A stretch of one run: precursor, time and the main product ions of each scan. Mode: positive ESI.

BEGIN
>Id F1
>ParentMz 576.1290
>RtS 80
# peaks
254.0333;100.0
415.0816;71.2
236.0234;63.7
397.0710;53.1
210.0437;37.5
218.0119;36.5
192.0334;27.7
327.1010;25.8
272.0445;25.2
228.0535;24.7
345.1115;22.6
416.0824;20.1
174.0227;17.3
398.0739;13.1
255.0358;9.0
309.0923;7.7
371.0926;7.7
353.0808;7.1
328.1038;6.5
383.0831;6.1
105.0327;6.0
273.0471;4.6
237.0257;4.4
358.0592;4.2
219.0141;3.9
193.0361;3.2
211.0477;3.1
END

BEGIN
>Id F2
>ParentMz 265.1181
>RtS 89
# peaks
130.0492;100.0
84.0454;51.1
91.0544;49.6
198.0508;17.8
136.0760;12.3
129.0641;10.5
147.0749;9.4
196.0540;7.4
180.0386;5.6
105.0333;4.5
102.0538;4.2
162.0494;4.2
83.0612;4.2
92.0575;4.0
180.0587;3.7
224.0472;3.4
END

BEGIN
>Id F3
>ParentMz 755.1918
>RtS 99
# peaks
277.0865;100.0
567.1761;85.3
259.0766;79.1
287.0995;46.6
344.1290;31.6
523.1890;31.0
568.1825;30.8
479.1970;29.1
491.0774;26.1
321.0740;20.1
339.0849;19.0
509.0898;14.0
278.0824;11.0
480.2012;8.8
295.0944;8.7
345.1329;8.6
260.0792;8.0
395.1288;7.6
492.0946;6.2
462.1642;5.7
510.0974;5.6
524.1628;5.5
303.0723;5.4
569.1802;5.2
373.0393;5.1
341.0903;4.9
END

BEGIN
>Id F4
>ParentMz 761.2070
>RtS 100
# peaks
287.1007;100.0
309.0825;16.8
288.1029;12.3
232.9846;7.8
END

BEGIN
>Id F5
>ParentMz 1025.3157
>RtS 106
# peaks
287.1013;100.0
288.1036;16.3
309.0840;13.8
497.0914;13.3
232.9844;6.9
498.0946;5.3
END

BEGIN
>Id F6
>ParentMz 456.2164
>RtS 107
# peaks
175.0786;100.0
192.1077;28.0
115.0760;19.8
176.0802;9.7
281.0059;8.4
190.1463;7.7
287.1024;7.2
130.0481;6.7
199.0280;6.6
97.0624;6.5
193.1071;5.6
262.9921;4.8
END

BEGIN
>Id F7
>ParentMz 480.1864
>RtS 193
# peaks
203.0701;100.0
304.1552;54.7
204.0738;13.5
305.1563;12.9
137.0600;10.0
281.1484;7.4
306.1647;5.0
175.0731;5.0
480.1886;3.7
285.1857;3.7
171.0423;3.1
END

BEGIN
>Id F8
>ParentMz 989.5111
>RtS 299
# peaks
319.2277;100.0
320.2305;20.3
273.2214;16.2
301.2176;12.2
255.2101;6.4
494.2856;5.5
302.2201;3.2
END

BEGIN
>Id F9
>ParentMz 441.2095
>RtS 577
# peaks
123.0429;100.0
197.0777;54.3
121.0631;44.1
137.0576;40.4
237.1068;40.4
439.2314;34.3
181.0827;32.4
165.0889;31.5
221.1144;30.6
295.1502;29.6
183.0608;25.9
124.0442;25.6
223.0920;25.0
279.1221;24.7
END

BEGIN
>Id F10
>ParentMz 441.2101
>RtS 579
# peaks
121.0636;100.0
123.0405;94.9
181.0844;85.3
253.1047;71.4
381.1974;67.3
237.1096;58.1
89.0603;57.1
197.0742;51.6
195.0970;47.0
439.3769;39.6
223.1002;36.4
221.1137;35.5
439.1818;35.5
123.0827;35.0
END

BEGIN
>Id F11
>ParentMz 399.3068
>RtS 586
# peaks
399.3091;100.0
121.0630;20.4
123.0406;11.5
165.0901;8.7
89.0603;7.4
237.1115;6.9
340.3572;6.9
109.1005;6.7
181.0871;6.1
197.0809;5.9
338.3452;5.7
271.1549;4.7
183.0641;4.5
123.1145;4.5
397.1992;4.4
95.0853;4.4
397.2951;4.4
97.0992;4.3
193.0797;4.1
END

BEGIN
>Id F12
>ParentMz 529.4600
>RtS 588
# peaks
529.4603;100.0
527.4414;19.3
181.0825;11.4
123.0407;8.9
223.0928;5.7
237.1070;5.3
251.1241;5.2
211.0920;4.8
325.1567;4.8
239.1227;4.5
193.0857;4.4
323.1546;4.1
527.2535;4.0
369.1832;3.7
END

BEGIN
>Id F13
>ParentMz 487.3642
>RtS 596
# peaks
487.3613;100.0
123.0414;19.4
223.0919;9.2
209.0783;7.8
179.1075;6.6
485.2731;6.5
485.2421;6.3
95.0858;6.1
111.0820;6.1
137.0578;5.5
283.1097;5.5
END

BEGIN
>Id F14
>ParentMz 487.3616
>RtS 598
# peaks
487.3613;100.0
209.0772;10.3
181.0835;9.7
197.0782;7.3
267.1205;7.3
223.0949;6.0
297.1320;5.3
251.1258;5.1
179.0670;4.7
485.2400;4.6
END

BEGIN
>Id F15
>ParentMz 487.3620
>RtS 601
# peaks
487.3622;100.0
197.0812;5.3
485.3462;5.3
99.0420;5.0
177.0929;5.0
181.0819;4.9
209.0777;4.8
179.0675;4.7
END

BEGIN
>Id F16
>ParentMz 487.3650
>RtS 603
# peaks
487.3615;100.0
137.0564;11.1
209.0764;11.0
209.1159;8.0
123.0431;7.8
181.0813;7.2
197.0809;6.6
235.1251;5.9
191.0659;5.5
END

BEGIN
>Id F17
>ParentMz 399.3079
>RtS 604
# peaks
399.3081;100.0
121.0621;15.6
123.0422;10.5
137.0573;9.1
209.0798;8.3
195.1017;7.9
271.1536;7.9
111.1175;6.2
181.0840;6.2
139.0741;5.7
237.1098;5.3
283.1318;5.3
END

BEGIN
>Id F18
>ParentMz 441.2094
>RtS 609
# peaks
123.0407;100.0
121.0629;43.4
209.0780;37.2
183.0623;33.1
181.0824;32.7
439.2360;31.2
237.1100;28.2
89.0578;27.5
207.1006;25.0
139.0360;23.7
123.0785;23.0
165.0846;22.8
235.1293;19.1
179.1080;17.0
197.0742;16.8
238.1130;16.8
177.0890;16.6
267.1299;16.6
END

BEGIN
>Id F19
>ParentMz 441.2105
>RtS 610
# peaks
123.0424;100.0
237.1115;52.5
441.2137;40.7
209.0798;39.7
177.0889;33.9
181.0834;33.4
251.1238;32.2
295.1541;31.9
195.0933;31.7
267.1210;30.4
251.0886;26.6
439.2296;25.4
137.0533;23.4
165.0916;22.9
169.0469;22.9
81.0690;22.4
237.1499;22.1
197.0758;20.6
179.1111;19.6
133.0829;19.3
268.1214;19.3
311.1444;19.3
END

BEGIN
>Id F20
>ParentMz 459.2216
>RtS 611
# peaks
457.3506;100.0
123.0427;22.9
137.0578;18.3
255.1233;14.5
181.0826;12.0
197.0774;9.3
165.0543;7.6
237.1111;6.8
138.0663;6.5
137.0983;6.3
125.0194;5.7
177.0892;5.7
271.1122;5.6
99.0448;5.4
END

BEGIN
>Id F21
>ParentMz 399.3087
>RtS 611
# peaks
399.3110;100.0
123.0421;14.0
121.0635;9.4
165.0922;5.3
209.0816;5.0
339.1447;4.8
121.1001;4.8
255.1195;4.8
179.0677;4.6
135.0811;4.6
235.1298;4.5
165.0529;4.3
271.1612;4.2
181.0844;4.0
114.0941;3.9
END

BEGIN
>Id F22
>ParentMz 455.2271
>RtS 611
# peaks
209.0791;100.0
223.0929;100.0
123.0416;83.6
251.1274;67.7
195.1014;64.7
197.0793;61.2
183.0643;54.2
293.1370;48.8
181.0831;46.3
453.2089;44.3
177.0886;42.3
164.0835;40.8
207.0997;40.3
221.0797;40.3
279.1080;40.3
169.0506;39.3
END

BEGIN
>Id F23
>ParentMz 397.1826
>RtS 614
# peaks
209.0801;100.0
121.0652;80.3
123.0400;63.9
133.0868;59.9
193.0833;54.6
337.1595;48.6
217.1023;45.8
114.0896;44.6
89.0590;39.0
337.1128;37.4
227.1264;36.9
195.1209;34.5
237.1053;30.9
END

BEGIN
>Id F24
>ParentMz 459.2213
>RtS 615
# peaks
457.3488;100.0
137.0584;9.9
123.0406;8.3
237.1054;7.6
181.0824;7.4
255.1218;6.7
311.1435;6.6
269.1379;6.0
114.0654;5.8
183.0620;5.8
155.0688;5.5
267.1172;4.9
457.2517;4.6
END

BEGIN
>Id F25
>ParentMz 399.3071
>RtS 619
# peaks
399.3080;100.0
123.0419;18.9
209.0770;11.2
121.0646;8.6
165.0910;7.5
338.3462;6.8
179.0678;6.2
93.0681;5.4
193.0849;4.9
149.1360;4.7
271.1526;4.6
353.1346;4.5
83.0843;4.4
211.0936;4.2
237.1067;4.1
END

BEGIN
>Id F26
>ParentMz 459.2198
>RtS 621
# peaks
457.3493;100.0
123.0431;10.2
235.1300;7.1
137.0566;6.9
197.0765;6.0
183.0612;5.1
269.1332;4.8
195.0979;4.7
177.0854;4.2
251.1265;4.0
END

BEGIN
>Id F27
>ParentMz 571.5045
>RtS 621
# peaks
571.5065;100.0
133.0851;24.1
123.0400;13.2
209.0780;11.9
237.1102;10.1
569.4937;9.5
181.0846;9.2
311.1500;8.9
197.0785;7.7
137.0583;6.8
251.1249;6.3
267.1221;5.9
443.2272;5.9
313.1638;5.7
371.2304;5.5
121.0622;5.5
284.2936;5.1
114.0651;4.9
211.0917;4.9
97.0637;4.7
END

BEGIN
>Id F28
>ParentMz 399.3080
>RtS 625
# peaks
399.3075;100.0
121.0644;13.7
165.0899;9.9
397.1777;8.4
197.0751;7.1
237.1085;7.1
267.1289;7.0
209.0761;6.7
123.0782;6.2
271.1531;5.6
125.0965;5.5
397.2099;5.4
207.1033;5.4
163.1479;5.3
121.1013;5.1
123.0447;5.1
END

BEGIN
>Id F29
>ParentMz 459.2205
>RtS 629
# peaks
457.3487;100.0
123.0427;16.9
237.1024;7.0
123.0814;6.9
114.0635;6.4
181.0834;5.8
193.0804;5.7
221.1133;5.6
195.1022;4.9
177.0904;4.9
197.0802;4.7
END

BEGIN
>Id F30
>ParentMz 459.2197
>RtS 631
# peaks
457.3498;100.0
123.0431;25.8
237.1110;11.2
137.0579;10.8
197.0817;7.2
114.0690;6.9
255.1184;6.5
311.1487;5.4
END

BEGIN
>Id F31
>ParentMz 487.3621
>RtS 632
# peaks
487.3625;100.0
123.0420;16.5
209.0779;8.4
115.0775;4.4
197.0806;4.3
265.1065;4.0
END

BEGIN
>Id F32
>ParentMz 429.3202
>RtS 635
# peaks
429.3185;100.0
209.0765;10.5
123.0398;5.8
223.0975;5.3
137.0552;5.2
123.0813;4.8
427.2240;4.6
195.0962;4.1
237.1097;3.9
255.1267;3.7
427.3508;3.7
END

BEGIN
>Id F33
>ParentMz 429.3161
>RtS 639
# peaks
429.3179;100.0
209.0728;12.4
123.0406;10.6
137.0558;6.9
181.0827;6.4
427.3017;6.2
223.0946;5.3
269.1348;5.1
END

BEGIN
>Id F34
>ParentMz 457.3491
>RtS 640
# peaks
457.3496;100.0
211.0942;12.5
295.1602;7.6
114.0659;6.8
123.0410;6.6
283.1157;5.9
197.0779;5.6
330.1616;5.2
181.0816;5.1
137.0569;5.1
179.0672;5.0
209.0808;4.9
179.1003;4.8
237.1079;4.7
267.1143;4.7
END

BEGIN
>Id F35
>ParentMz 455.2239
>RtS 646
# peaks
123.0404;100.0
293.1457;48.9
193.0833;47.0
253.1403;45.9
337.1655;42.1
251.0902;36.8
209.0777;36.1
89.0579;35.7
197.0766;35.0
253.1062;34.6
235.1273;33.1
283.1160;31.2
295.1491;30.1
296.1563;30.1
453.3529;28.6
END

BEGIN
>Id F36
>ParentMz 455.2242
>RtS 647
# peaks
137.0598;100.0
209.0810;80.9
267.1175;71.1
453.2115;69.6
123.0396;59.3
327.1425;59.3
195.1010;52.6
151.0735;49.0
323.1123;47.9
197.0793;45.9
325.1571;45.9
455.2213;43.3
295.1606;42.8
351.1756;40.7
329.1544;40.2
END

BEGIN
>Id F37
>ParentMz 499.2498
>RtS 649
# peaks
123.0405;100.0
267.1230;65.6
237.1098;59.8
283.1756;56.2
181.0819;52.7
295.1559;50.0
251.1246;48.2
193.0831;47.3
197.0755;47.3
137.0555;46.0
281.1345;43.3
183.0609;41.5
179.1026;40.6
369.1846;40.6
195.0998;40.2
337.1873;38.8
238.1156;38.4
253.1412;37.9
423.2354;36.6
499.2545;36.6
224.0908;34.8
497.2401;34.4
END

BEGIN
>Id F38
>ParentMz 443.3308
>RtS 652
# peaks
443.3327;100.0
123.0421;8.5
181.0813;6.4
237.1064;5.4
165.0912;5.1
195.0972;4.9
121.0614;4.5
255.1169;4.3
315.1808;4.1
179.1052;3.9
253.1395;3.5
151.0701;3.4
197.0773;3.4
221.1176;3.1
239.1232;2.9
END

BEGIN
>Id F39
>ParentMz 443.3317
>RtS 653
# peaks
443.3329;100.0
197.0760;9.1
123.0408;7.9
237.1122;5.1
255.1167;5.1
253.1048;4.9
235.1279;4.7
137.0591;4.6
181.0810;4.2
441.3207;3.5
121.0605;3.4
295.1502;3.4
277.2141;3.3
179.0648;3.3
69.0326;3.1
END

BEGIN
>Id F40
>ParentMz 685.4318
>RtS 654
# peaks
685.4317;100.0
END

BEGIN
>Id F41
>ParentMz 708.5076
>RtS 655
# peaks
551.3245;100.0
607.3887;97.9
663.4508;92.4
495.2618;71.9
608.3903;47.4
664.4541;46.1
552.3307;37.1
708.5084;30.6
496.2648;25.7
439.2005;10.5
665.4558;10.0
609.3961;9.0
553.3300;6.5
497.2692;6.2
440.1984;3.4
END

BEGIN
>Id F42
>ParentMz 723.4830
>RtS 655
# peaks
685.4315;100.0
551.3248;36.1
607.3885;33.2
686.4337;33.0
495.2626;27.1
663.4472;21.7
608.3892;13.2
552.3294;12.7
664.4540;10.1
496.2673;9.4
439.1977;3.8
687.4379;3.0
END

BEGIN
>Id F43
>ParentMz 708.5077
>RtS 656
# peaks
551.3259;100.0
607.3879;96.2
495.2615;72.5
663.4500;71.7
664.4516;34.9
552.3263;33.8
608.3902;33.0
496.2661;25.6
708.5051;19.8
439.2015;11.4
665.4562;6.7
609.3960;6.7
497.2703;6.0
440.2037;5.0
553.3287;4.6
END

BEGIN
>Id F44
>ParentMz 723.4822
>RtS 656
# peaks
685.4310;100.0
686.4353;32.1
551.3253;29.1
607.3882;26.7
495.2627;24.4
663.4500;16.4
552.3274;13.0
608.3921;10.8
496.2673;8.9
664.4559;8.5
439.2005;5.5
END

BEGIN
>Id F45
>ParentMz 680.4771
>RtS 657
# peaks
551.3253;100.0
495.2632;83.9
607.3881;81.0
663.4493;47.1
608.3917;37.8
496.2664;33.4
552.3258;24.7
664.4498;18.1
439.1978;16.2
497.2677;6.9
665.4703;5.9
123.0415;5.7
677.4784;5.4
440.2055;5.2
609.3876;5.1
553.3388;4.8
209.0733;4.5
197.0763;3.4
179.1031;3.3
223.0947;3.2
END

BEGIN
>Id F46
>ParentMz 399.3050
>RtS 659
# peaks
399.3075;100.0
209.0763;12.0
237.1114;9.9
123.0409;8.5
121.0631;8.5
221.1154;7.0
197.0782;6.1
181.0841;5.8
233.1830;5.8
217.1040;5.4
397.1862;4.3
END

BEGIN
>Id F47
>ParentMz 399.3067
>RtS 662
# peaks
399.3061;100.0
121.0642;13.8
209.0782;10.9
165.0899;8.3
197.0788;7.1
123.0404;7.0
183.0612;7.0
179.1040;4.8
END

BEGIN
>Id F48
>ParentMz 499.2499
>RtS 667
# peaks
123.0401;100.0
223.0911;43.9
165.0488;39.9
181.0814;34.3
237.1077;33.6
497.2681;30.8
193.0823;28.2
209.0770;28.2
179.0691;27.2
195.1000;26.3
293.1322;26.0
255.1158;25.6
137.0574;23.7
251.0859;21.4
251.1289;20.2
235.1310;19.7
283.1912;19.7
277.1377;18.1
END

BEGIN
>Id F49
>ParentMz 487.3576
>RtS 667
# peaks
487.3584;100.0
123.0398;10.5
181.0825;7.9
121.0613;3.3
431.3455;3.2
237.1117;3.0
209.0743;2.8
END

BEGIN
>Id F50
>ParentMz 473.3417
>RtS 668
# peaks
473.3438;100.0
123.0415;19.6
197.0780;9.6
209.0767;5.8
195.0959;5.4
255.1154;4.9
END

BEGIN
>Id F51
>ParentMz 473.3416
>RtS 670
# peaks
473.3430;100.0
209.0795;8.3
223.0907;7.2
181.0881;6.9
137.0586;6.0
255.1218;5.2
END

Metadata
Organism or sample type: Homo sapiens
MS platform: maXis
Study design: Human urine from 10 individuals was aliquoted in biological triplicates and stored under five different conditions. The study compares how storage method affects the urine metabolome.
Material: urine
Treatment: storage in freezer for 1 month
Data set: Urine Storage Study 5.16.22
